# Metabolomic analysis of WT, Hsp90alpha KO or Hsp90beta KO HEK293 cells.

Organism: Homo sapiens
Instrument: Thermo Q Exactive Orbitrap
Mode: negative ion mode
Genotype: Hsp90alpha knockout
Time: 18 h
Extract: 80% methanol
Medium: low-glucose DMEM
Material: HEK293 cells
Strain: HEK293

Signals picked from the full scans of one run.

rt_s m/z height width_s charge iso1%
888 195.033 5.9e5 22 - -
889 341.999 5.9e5 29 - -
890 345.009 2.6e6 33 - -
890 338.989 1.1e6 33 - -
894 173.009 2.5e6 17 1 11
894 129.019 1.0e6 22 - -
894 130.087 9.4e5 161 - -
897 145.098 1.2e6 5 - -
902 128.035 4.2e6 15 - -
902 96.970 2.9e6 123 - -
906 145.098 6.3e6 8 - -
906 194.946 9.2e5 100 - -
910 155.002 4.4e5 94 - -
912 145.098 8.0e6 8 1 7
913 138.020 4.1e6 15 - -
915 89.024 3.0e6 25 - -
915 422.088 2.1e6 16 1 19
915 118.051 4.4e5 162 - -
916 304.079 4.3e5 15 1 13
927 521.983 1.8e6 19 1 15
928 177.040 1.8e6 28 - -
928 527.000 1.3e6 21 1 20
928 442.017 5.5e5 20 - -
935 173.104 4.9e6 8 - -
940 138.020 4.1e6 32 - -
941 173.104 5.6e6 15 1 7
942 89.024 3.1e6 42 - -
951 579.030 1.3e6 15 1 17
951 585.050 9.0e5 15 1 16
951 590.067 4.7e5 15 1 9
956 128.035 3.9e6 52 - -
960 248.023 1.4e6 19 1 12
961 204.034 4.6e5 21 1 12
974 124.040 5.0e5 190 - -
982 216.928 4.7e5 75 - -
995 138.020 4.2e6 52 - -
997 89.024 3.0e6 20 - -
1002 128.035 3.7e6 8 - -
1003 194.906 6.0e5 34 - -
1007 178.973 9.6e5 70 - -
1009 116.929 1.9e6 69 - -
1010 138.020 4.1e6 17 - -
1023 419.988 1.2e6 13 1 19
1023 418.040 4.8e5 15 1 14
1024 320.062 1.5e7 16 1 13
1024 138.020 4.3e6 32 - -
1024 302.052 3.4e6 15 1 12
1024 127.015 5.2e5 256 - -
1025 112.986 1.9e6 132 - -
1025 177.040 1.9e6 104 - -
1025 342.044 1.6e6 20 1 14
1029 221.025 9.8e5 178 - -
1030 112.999 5.3e5 190 - -
1035 89.024 2.8e6 18 - -
1042 179.014 8.1e5 160 - -
1045 128.035 3.6e6 9 - -
1049 141.017 4.6e6 118 1 5
1172 217.003 1.2e6 4 1 6
1172 146.966 8.7e5 4 - -
1197 75.009 1.1e6 7 1 2
1198 98.025 2.0e6 4 1 4
1198 106.041 7.4e5 5 - -
1198 92.025 5.3e5 7 - -
1198 96.970 5.1e5 12 - -
1198 97.041 5.0e5 4 - -
1198 85.004 4.6e5 8 - -
1200 126.965 9.1e5 14 - -
1201 117.019 1.1e6 13 1 4
1201 133.014 6.1e5 13 1 4
1201 141.017 5.1e5 14 1 3
1201 134.036 4.7e5 13 1 7
1201 136.052 4.5e5 16 1 5
1202 75.009 6.7e5 5 - -
1209 75.009 1.5e6 5 - -
1209 85.004 1.1e6 4 - -
1209 92.025 5.9e5 4 - -
1209 97.041 5.2e5 4 - -
1209 103.015 4.6e5 4 - -
1209 99.020 4.5e5 4 - -
1209 96.970 4.4e5 4 - -
1210 106.041 6.9e5 4 - -
1210 119.035 4.8e5 5 - -
1210 109.041 4.5e5 16 - -
